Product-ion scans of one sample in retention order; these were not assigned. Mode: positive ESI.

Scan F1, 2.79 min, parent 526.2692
173.127(100),244.165(48),245.075(32),328.113(32),346.125(27),147.111(17),136.074(16),201.122(14),128.105(14),217.080(14),174.129(11),491.178(10),237.122(9),129.102(7),300.118(6),226.155(6),246.078(5),101.069(5)

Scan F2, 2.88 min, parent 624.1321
622.029(100),540.006(10),477.988(4),558.017(4),475.993(2)

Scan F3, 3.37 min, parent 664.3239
173.127(100),520.278(50),226.152(33),129.101(27),201.122(23),328.112(21),355.197(18),346.125(18),316.149(15),245.075(15),521.276(14),423.220(14),120.079(10),174.130(9),217.115(9),237.120(8),136.076(8),277.117(7)

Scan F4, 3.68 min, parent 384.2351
205.130(100),183.148(30),178.120(16),156.137(14),206.133(4),367.226(3),72.081(3),184.154(3),203.107(3)

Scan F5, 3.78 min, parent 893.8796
462.267(100),480.278(41),463.270(29),498.288(28),337.252(16),481.281(12),464.268(9),499.291(8),516.298(5),338.256(4),482.278(4),500.289(3),319.241(3)

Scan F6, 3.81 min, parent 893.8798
462.267(100),480.278(40),463.270(29),498.288(26),337.252(16),481.281(12),464.268(8),499.291(8),338.255(4),482.279(4),516.298(4),500.290(3),319.240(3),126.021(2)

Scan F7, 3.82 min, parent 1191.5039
462.267(100),480.278(68),498.288(68),463.270(28),481.281(20),499.291(19),516.299(15),1013.580(14),1031.590(13),337.251(9),1111.546(9),1014.584(8),464.269(8),1032.592(8),482.278(6),500.291(6),1112.546(4),1015.583(4)

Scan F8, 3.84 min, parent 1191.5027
462.267(100),480.277(67),498.288(61),463.270(29),481.281(18),499.291(17),516.298(14),1013.581(11),1031.590(11),337.252(9),1111.549(7),1014.583(7),482.278(7),464.267(7),1032.593(6),1112.548(5),500.288(5),517.300(4)

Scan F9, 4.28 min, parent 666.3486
666.351(100),425.255(17),622.035(13),417.183(11),622.363(11),664.337(10),469.243(9),416.175(9),372.193(7),275.178(7),497.277(7),293.186(6),623.366(6),463.175(5),426.257(5),273.164(4),299.135(4),343.106(4)

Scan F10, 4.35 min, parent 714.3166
714.317(100),466.165(15),467.170(9),273.157(8),299.069(7),590.239(6),589.230(5),360.189(4),696.299(4),509.281(3),424.157(3),697.301(3),291.170(3),468.169(2),591.240(2),481.247(2),255.076(2),421.236(2)

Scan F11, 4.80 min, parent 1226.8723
373.273(100),355.262(67),374.276(26),356.266(17),391.284(15),337.252(5),375.280(4),392.288(4),817.583(4),357.269(2),409.293(2)

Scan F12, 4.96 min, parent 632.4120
632.414(100),447.242(33),355.263(27),373.271(13),465.252(12),429.231(11),356.268(9),448.245(9),159.115(7),446.277(6),391.291(5),337.255(5),446.782(4),437.772(4),623.915(4),410.261(4),353.246(4),445.229(4)

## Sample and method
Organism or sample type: Mus musculus
Mass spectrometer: impact
Sample: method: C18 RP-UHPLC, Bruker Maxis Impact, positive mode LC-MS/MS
